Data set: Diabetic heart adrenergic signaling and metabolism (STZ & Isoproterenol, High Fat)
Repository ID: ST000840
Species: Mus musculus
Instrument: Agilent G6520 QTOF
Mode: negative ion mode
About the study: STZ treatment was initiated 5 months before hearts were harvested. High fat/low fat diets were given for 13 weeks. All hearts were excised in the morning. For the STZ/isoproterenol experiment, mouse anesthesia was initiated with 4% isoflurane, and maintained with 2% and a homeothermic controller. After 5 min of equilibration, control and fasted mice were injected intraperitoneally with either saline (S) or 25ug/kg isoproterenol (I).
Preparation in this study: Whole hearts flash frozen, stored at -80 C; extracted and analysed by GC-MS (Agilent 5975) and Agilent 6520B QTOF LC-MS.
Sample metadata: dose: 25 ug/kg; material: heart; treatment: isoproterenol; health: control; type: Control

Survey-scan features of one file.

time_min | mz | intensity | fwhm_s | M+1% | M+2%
5.77 | 465.136 | 1.4e3 | 9 | - | -
5.77 | 168.009 | 1.4e3 | 30 | - | -
5.77 | 488.113 | 1.3e3 | 25 | - | -
5.78 | 305.035 | 2.6e3 | 16 | - | -
5.78 | 806.530 | 9.4e2 | 10 | - | -
5.78 | 340.989 | 9.2e2 | 33 | - | -
5.78 | 535.132 | 9.0e2 | 32 | - | -
5.80 | 284.099 | 1.2e3 | 10 | - | -
5.80 | 647.215 | 1.2e3 | 27 | - | -
5.80 | 1048.596 | 1.1e3 | 36 | - | -
5.82 | 874.548 | 9.6e2 | 9 | - | -
5.82 | 906.547 | 8.7e2 | 25 | 72 | -
5.83 | 486.116 | 2.5e3 | 32 | - | -
5.83 | 466.134 | 1.3e3 | 36 | - | -
5.83 | 429.353 | 1.1e3 | 34 | - | -
5.85 | 625.235 | 1.2e3 | 27 | 42 | -
5.85 | 387.148 | 1.1e3 | 50 | - | -
5.85 | 947.575 | 9.3e2 | 26 | - | -
5.88 | 845.516 | 2.2e3 | 22 | - | -
5.88 | 222.082 | 1.5e3 | 15 | - | -
5.90 | 254.061 | 1.7e3 | 36 | - | -
5.90 | 311.205 | 1.1e3 | 21 | - | -
5.92 | 289.041 | 1.7e3 | 25 | - | -
5.92 | 465.142 | 1.4e3 | 59 | - | -
5.92 | 894.549 | 1.1e3 | 25 | - | -
5.92 | 262.113 | 1.0e3 | 7 | - | -
5.92 | 489.228 | 8.1e2 | 28 | - | -
5.93 | 239.062 | 2.7e3 | 64 | - | -
5.93 | 736.459 | 8.7e2 | 67 | - | -
5.95 | 671.434 | 9.4e2 | 15 | - | -
5.95 | 443.114 | 9.2e2 | 10 | - | -
5.97 | 381.081 | 9.2e2 | 18 | - | -
5.98 | 147.075 | 2.1e3 | 59 | - | -
5.98 | 101.017 | 2.0e3 | 41 | - | -
5.98 | 213.130 | 8.3e2 | 7 | - | -
6.00 | 959.939 | 1.3e3 | 149 | - | -
6.00 | 778.532 | 1.1e3 | 5 | - | -
6.00 | 875.552 | 8.5e2 | 6 | - | -
6.02 | 766.505 | 3.2e3 | 56 | 53 | -
6.02 | 160.088 | 1.8e3 | 46 | - | -
